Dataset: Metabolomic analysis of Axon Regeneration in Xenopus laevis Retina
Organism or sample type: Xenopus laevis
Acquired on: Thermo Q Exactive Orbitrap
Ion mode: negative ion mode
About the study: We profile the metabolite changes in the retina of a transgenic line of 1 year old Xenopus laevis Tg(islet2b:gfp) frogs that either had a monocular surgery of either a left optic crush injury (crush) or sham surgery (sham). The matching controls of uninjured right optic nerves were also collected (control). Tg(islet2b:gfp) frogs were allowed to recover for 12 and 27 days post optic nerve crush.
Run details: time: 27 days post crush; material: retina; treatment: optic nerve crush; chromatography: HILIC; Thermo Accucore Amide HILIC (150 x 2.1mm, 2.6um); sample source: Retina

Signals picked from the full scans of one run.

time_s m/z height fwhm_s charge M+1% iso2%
774 119.034 2.5e4 13 - - -
774 190.928 2.3e4 7 - - -
774 204.944 2.2e4 12 - - -
774 223.849 1.7e4 14 - - -
774 172.867 1.5e4 12 - - -
774 184.886 1.4e4 7 - - -
774 136.861 1.3e4 7 - - -
774 174.955 1.0e4 12 - - -
774 194.915 1.0e4 15 - - -
774 186.883 1.0e4 16 - - -
774 194.988 9.9e3 8 - - -
774 218.960 9.4e3 13 - - -
774 107.993 8.7e3 4 - - -
774 89.023 8.2e3 13 - - -
774 170.944 7.5e3 14 - - -
774 219.097 7.0e3 12 - - -
774 191.855 6.9e3 22 - - -
774 316.948 6.4e3 14 - - -
774 228.994 6.1e3 12 - - -
774 148.006 5.8e3 10 - - -
774 182.896 5.5e3 19 - - -
774 118.930 4.3e3 9 - - -
774 185.865 3.9e3 22 - - -
774 146.938 3.6e3 9 - - -
774 196.912 3.5e3 13 - - -
774 150.941 3.5e3 15 - - -
774 344.979 3.3e3 16 - - -
774 220.960 3.2e3 7 - - -
774 179.902 3.1e3 15 - - -
774 202.987 3.1e3 9 - - -
774 206.012 2.8e3 13 - - -
774 174.864 2.7e3 9 - - -
774 150.886 2.6e3 23 - - -
774 192.928 2.4e3 19 - - -
774 154.898 2.1e3 16 - - -
774 232.109 2.0e3 27 - - -
774 114.989 1.9e3 13 - - -
774 162.912 1.9e3 9 - - -
774 150.925 1.8e3 9 - - -
775 789.358 2.3e3 12 - - -
775 87.710 2.0e3 13 - - -
776 221.852 4.2e4 8 - - -
776 207.836 4.2e4 6 - - -
776 205.839 3.7e4 10 - - -
776 180.972 3.1e4 5 - - -
776 170.870 2.4e4 13 - - -
776 259.816 2.1e4 6 - - -
776 441.682 2.1e4 9 - - -
776 248.961 1.9e4 8 - - -
776 443.679 1.5e4 9 - - -
776 437.688 1.2e4 9 - - -
776 209.833 1.2e4 12 - - -
776 155.873 1.1e4 10 - - -
776 214.135 1.0e4 8 - - -
776 203.799 9.1e3 15 - - -
776 135.970 9.0e3 12 - - -
776 262.976 8.3e3 13 - - -
776 200.119 7.9e3 13 - - -
776 159.844 7.6e3 14 - - -
776 119.946 7.5e3 8 - - -
776 140.912 7.3e3 6 - - -
776 129.975 7.2e3 8 - - -
776 123.901 7.0e3 14 - - -
776 179.841 6.9e3 13 - - -
776 177.844 6.9e3 12 - - -
776 138.859 6.7e3 9 - - -
776 236.087 5.6e3 15 - - -
776 113.988 5.5e3 12 - - -
776 330.964 5.4e3 13 - - -
776 164.839 5.1e3 12 - - -
776 211.065 5.0e3 13 - - -
776 173.084 4.8e3 14 - - -
776 421.227 4.7e3 12 - - -
776 142.909 4.6e3 8 - - -
776 238.932 4.4e3 18 - - -
776 182.022 4.3e3 10 - - -
776 256.822 4.3e3 9 - - -
776 126.880 4.2e3 13 - - -
776 250.112 4.1e3 20 - - -
776 264.935 4.1e3 17 - - -
776 418.606 3.8e3 9 - - -
776 261.813 3.7e3 9 - - -
776 182.988 3.5e3 12 - - -
776 203.844 3.3e3 13 - - -
776 156.056 3.2e3 9 - - -
776 203.947 3.0e3 9 - - -
776 279.867 3.0e3 9 - - -
776 382.164 3.0e3 17 - - -
776 118.000 3.0e3 9 - - -
776 253.827 2.9e3 9 - - -
776 412.967 2.9e3 9 - - -
776 178.942 2.9e3 9 - - -
776 146.965 2.9e3 13 - - -
776 384.936 2.8e3 15 - - -
776 128.877 2.8e3 19 - - -
776 231.071 2.7e3 7 - - -
776 136.909 2.7e3 9 - - -
776 121.943 2.7e3 6 - - -
776 284.081 2.4e3 9 - - -
776 120.927 2.4e3 9 - - -
776 108.901 2.4e3 9 - - -
776 157.862 2.3e3 9 - - -
776 159.878 2.3e3 9 - - -
776 171.870 2.3e3 15 - - -
776 87.706 2.2e3 10 - - -
776 265.851 2.1e3 9 - - -
776 159.869 2.1e3 9 - - -
776 305.963 2.1e3 9 - - -
776 161.875 2.0e3 9 - - -
776 141.016 1.9e3 9 - - -
776 192.051 1.9e3 9 - - -
776 91.876 1.8e3 16 - - -
779 439.685 1.9e4 12 - - -
779 286.081 1.2e4 8 1 21 -
779 184.886 9.1e3 8 - - -
779 222.080 3.5e3 13 - - -
779 125.899 3.5e3 12 - - -
779 383.157 3.2e3 17 - - -
779 116.003 2.8e3 9 - - -
779 116.971 2.5e3 12 - - -
779 220.814 2.3e3 9 - - -
779 87.709 2.2e3 10 - - -
779 161.849 2.2e3 15 - - -
779 152.883 1.9e3 9 - - -
781 207.836 2.8e4 3 - - -
781 127.000 2.4e4 10 - - -
781 160.842 2.2e4 4 - - -
781 92.927 8.4e3 6 - - -
785 257.819 4.2e4 4 - - -
785 255.822 4.1e4 4 - - -
785 134.865 3.6e4 3 - - -
785 193.815 2.5e4 4 - - -
785 221.852 2.5e4 4 - - -
785 219.855 2.4e4 4 - - -
785 180.972 2.1e4 4 - - -
785 127.000 1.7e4 4 - - -
785 187.860 1.6e4 5 - - -
785 248.960 1.1e4 4 - - -
785 163.839 1.1e4 5 - - -
785 128.959 1.0e4 4 - - -
785 119.034 1.0e4 4 - - -
785 129.975 7.0e3 4 - - -
785 194.988 6.4e3 4 - - -
785 257.053 6.3e3 4 - - -
785 262.976 5.6e3 4 - - -
790 193.815 4.3e4 4 - - -
790 221.852 4.2e4 4 - - -
790 205.839 3.9e4 4 - - -
790 82.971 3.6e4 4 - - -
790 235.084 3.6e4 4 1 12 -
790 207.836 3.4e4 4 - - -
790 136.862 3.1e4 4 - - -
790 180.972 2.8e4 4 - - -
790 92.006 2.7e4 3 - - -
790 119.034 2.5e4 4 - - -
790 259.816 2.3e4 5 - - -
790 439.684 2.0e4 5 - - -
790 441.682 2.0e4 4 - - -
790 127.000 1.8e4 4 - - -
790 92.927 1.7e4 3 - - -
790 166.832 1.7e4 5 - - -
790 443.679 1.4e4 4 - - -
790 94.989 1.3e4 4 - - -
790 93.007 1.2e4 6 - - -
790 170.870 1.2e4 8 - - -
790 209.833 1.1e4 4 - - -
790 381.160 1.1e4 4 - - -
790 248.961 1.0e4 4 - - -
790 136.861 9.9e3 4 - - -
790 194.988 8.5e3 5 - - -
790 155.873 8.4e3 4 - - -
790 94.924 7.9e3 5 - - -
790 214.135 7.2e3 4 - - -
790 129.975 7.1e3 6 - - -
790 107.993 7.1e3 4 - - -
790 140.912 6.8e3 4 - - -
790 89.023 6.8e3 5 - - -
790 135.970 6.7e3 4 - - -
790 174.955 6.6e3 5 - - -
790 159.844 6.6e3 4 - - -
790 469.713 6.2e3 8 - - -
790 138.859 5.8e3 5 - - -
790 119.946 5.8e3 6 - - -
790 262.976 5.3e3 5 - - -
790 177.844 5.2e3 5 - - -
790 330.964 4.7e3 5 - - -
790 196.946 4.4e3 5 - - -
790 316.948 4.2e3 5 - - -
790 421.227 4.2e3 5 - - -
790 186.883 3.9e3 5 - - -
790 142.909 3.9e3 5 - - -
790 222.080 3.3e3 8 - - -
790 105.959 3.2e3 8 - - -
790 167.931 2.9e3 15 - - -
790 179.841 2.8e3 6 - - -
790 146.965 2.7e3 8 - - -
790 416.609 2.6e3 7 - - -
790 174.094 2.5e3 22 - - -
790 261.813 2.5e3 5 - - -
790 279.867 2.3e3 8 - - -
790 256.920 2.2e3 6 - - -
790 169.833 2.2e3 10 - - -
790 88.003 2.2e3 18 - - -
790 231.071 2.1e3 6 - - -
790 182.896 1.9e3 9 - - -
790 130.956 1.9e3 8 - - -
790 72.942 1.8e3 9 - - -
791 173.084 3.2e3 5 - - -
791 413.650 3.0e3 6 - - -
791 157.872 2.5e3 9 - - -
794 82.971 2.6e4 4 - - -
794 92.006 1.7e4 4 - - -
794 119.034 1.5e4 4 - - -
794 92.927 1.1e4 5 - - -
794 94.924 8.0e3 4 - - -
794 107.993 5.9e3 4 - - -
798 248.961 1.1e4 6 - - -
798 142.909 4.3e3 7 - - -
798 330.964 4.1e3 9 - - -
801 235.084 4.2e4 6 - - -
801 207.836 4.2e4 5 - - -
801 205.839 4.1e4 5 - - -
801 259.816 3.5e4 5 - - -
801 441.682 3.3e4 4 - - -
801 136.862 3.3e4 6 - - -
801 439.685 3.2e4 4 - - -
801 158.846 2.9e4 5 - - -
801 84.950 2.8e4 4 - - -
801 180.972 2.1e4 6 - - -
801 82.971 2.0e4 5 - - -
801 443.679 2.0e4 5 - - -
801 223.849 1.8e4 4 - - -
801 161.842 1.8e4 5 - - -
801 119.034 1.7e4 5 - - -
801 127.000 1.7e4 6 - - -
801 128.959 1.6e4 5 - - -
801 187.860 1.5e4 7 - - -
801 166.832 1.5e4 8 - - -
801 209.833 1.5e4 5 - - -
801 381.160 1.4e4 6 - - -
801 123.901 1.1e4 5 - - -
801 136.861 1.1e4 5 - - -
801 159.844 1.1e4 4 - - -
801 214.135 1.0e4 5 - - -
801 189.858 9.4e3 5 - - -
801 102.956 9.3e3 5 - - -
801 162.842 9.2e3 4 - - -
801 92.927 9.0e3 5 - - -
801 203.799 8.5e3 5 - - -
801 469.713 8.4e3 5 - - -
801 155.873 8.4e3 7 - - -
801 286.081 8.4e3 4 - - -
801 186.103 8.3e3 6 - - -
801 119.946 8.2e3 5 - - -
801 140.912 8.1e3 6 - - -
801 200.119 7.6e3 5 - - -
801 258.819 7.5e3 6 - - -
801 445.676 6.5e3 5 - - -
801 177.844 6.4e3 5 - - -
801 135.970 5.9e3 6 - - -
801 194.988 5.8e3 7 - - -
801 138.859 5.8e3 8 - - -
801 256.822 5.2e3 6 - - -
801 173.084 4.9e3 7 - - -
801 421.227 4.6e3 6 - - -
801 125.899 4.0e3 6 - - -
801 107.993 3.9e3 5 - - -
801 316.948 3.8e3 6 - - -
801 325.185 3.5e3 3 - - -
801 182.988 3.2e3 7 - - -
801 156.056 3.1e3 9 - - -
801 108.901 2.6e3 21 - - -
801 184.019 2.5e3 12 - - -
801 280.070 2.3e3 15 - - -
801 197.038 2.2e3 26 - - -
801 162.902 2.2e3 8 - - -
802 87.706 2.1e3 6 - - -
802 789.334 2.1e3 15 - - -
806 162.838 2.4e4 8 - - -
806 188.897 8.2e3 6 - - -
808 105.018 3.2e4 4 - - -
808 221.852 1.2e4 4 - - -
808 92.006 7.9e3 5 - - -
808 94.924 5.0e3 6 - - -
808 190.894 4.7e3 7 - - -
808 102.956 4.5e3 5 - - -
808 135.970 3.6e3 7 - - -
808 89.023 2.9e3 5 - - -
808 116.003 2.8e3 6 - - -
808 168.912 1.9e3 12 - - -
815 193.815 3.7e4 4 - - -
815 105.018 2.9e4 3 - - -
815 160.843 2.6e4 4 - - -
815 235.083 2.4e4 6 - - -
815 128.959 2.0e4 4 - - -
815 166.832 1.7e4 4 - - -
815 187.860 1.5e4 4 - - -
815 196.811 1.3e4 4 - - -
815 170.870 1.3e4 4 - - -
815 189.858 1.2e4 4 - - -
815 102.956 8.6e3 4 - - -
815 204.944 7.8e3 9 - - -
815 262.976 7.1e3 4 - - -
815 135.970 5.7e3 4 - - -
815 316.948 5.4e3 4 - - -
815 418.606 5.1e3 3 - - -
815 194.915 4.1e3 10 - - -
815 126.880 3.5e3 6 - - -
815 164.927 3.4e3 9 - - -
815 206.012 3.0e3 17 - - -
817 82.971 1.9e4 4 - - -
817 180.899 8.2e3 9 - - -
817 261.813 4.8e3 9 - - -
819 259.816 4.3e4 5 - - -
819 439.684 4.2e4 4 - - -
819 180.972 3.9e4 4 - - -
819 158.846 3.9e4 4 - - -
819 441.681 3.7e4 5 - - -
819 128.959 2.9e4 4 - - -
819 127.000 2.8e4 4 - - -
819 161.842 2.8e4 4 - - -
819 119.034 2.7e4 4 - - -
819 209.833 2.2e4 4 - - -
819 123.901 2.2e4 5 - - -
819 248.960 2.1e4 4 - - -
819 136.861 2.1e4 4 - - -
819 443.679 2.1e4 15 - - -
819 223.849 2.1e4 4 - - -
819 381.160 1.9e4 4 - - -
819 437.688 1.7e4 4 - - -
819 129.975 1.5e4 4 - - -
819 159.844 1.5e4 8 - - -
819 119.946 1.5e4 4 - - -
819 421.227 1.3e4 4 - - -
819 469.713 1.3e4 10 - - -
819 138.859 1.2e4 5 - - -
819 194.988 1.1e4 4 - - -
819 162.842 1.1e4 7 - - -
819 155.873 1.1e4 9 - - -
819 467.716 1.1e4 7 - - -
819 286.081 1.0e4 8 - - -
819 186.103 1.0e4 4 - - -
819 140.912 9.9e3 4 - - -
819 200.119 9.4e3 4 1 13 -
819 262.976 9.1e3 6 - - -
819 177.844 8.1e3 6 - - -
819 253.827 7.9e3 7 - - -
819 170.943 7.8e3 12 - - -
819 258.819 7.6e3 7 - - -
819 190.928 7.5e3 12 - - -
819 125.899 7.4e3 5 - - -
819 124.006 7.1e3 14 - - -
819 172.867 7.0e3 12 - - -
819 214.135 7.0e3 14 - - -
819 445.676 6.8e3 6 - - -
819 256.822 6.7e3 9 - - -
819 118.930 6.5e3 5 - - -
819 471.710 6.4e3 14 - - -
819 125.898 6.2e3 17 - - -
819 330.964 6.2e3 13 - - -
819 146.965 5.9e3 13 - - -
819 142.909 5.8e3 4 - - -
819 150.886 5.8e3 7 - - -
819 182.022 5.5e3 4 - - -
819 238.932 5.4e3 6 - - -
819 152.883 5.3e3 8 - - -
819 189.931 5.1e3 9 - - -
819 415.647 5.0e3 9 - - -
819 108.901 4.8e3 7 - - -
819 413.650 4.7e3 12 - - -
819 167.931 4.7e3 4 - - -
819 236.096 4.6e3 9 - - -
819 196.947 4.6e3 17 - - -
819 228.994 4.5e3 9 - - -
819 325.184 4.5e3 7 - - -
819 121.943 4.5e3 9 - - -
819 264.935 4.4e3 6 - - -
819 166.834 4.2e3 10 - - -
819 171.870 4.2e3 8 - - -
819 116.971 3.6e3 6 - - -
819 157.872 3.6e3 9 - - -
819 110.898 3.3e3 17 - - -
819 87.706 3.3e3 7 - - -
819 789.358 3.3e3 6 - - -
819 199.035 3.2e3 8 - - -
819 432.583 3.1e3 7 - - -
819 127.896 3.0e3 9 - - -
819 162.902 2.9e3 7 - - -
819 256.994 2.9e3 17 - - -
819 465.719 2.8e3 10 - - -
819 420.603 2.8e3 9 - - -
819 473.707 2.5e3 9 - - -
819 278.073 2.4e3 28 - - -
819 218.817 2.4e3 8 - - -
819 209.004 2.4e3 8 - - -
823 84.950 2.7e4 5 - - -
823 94.989 1.3e4 5 - - -
823 94.924 7.9e3 4 - - -
823 80.973 3.6e3 7 - - -
823 398.951 2.3e3 6 - - -
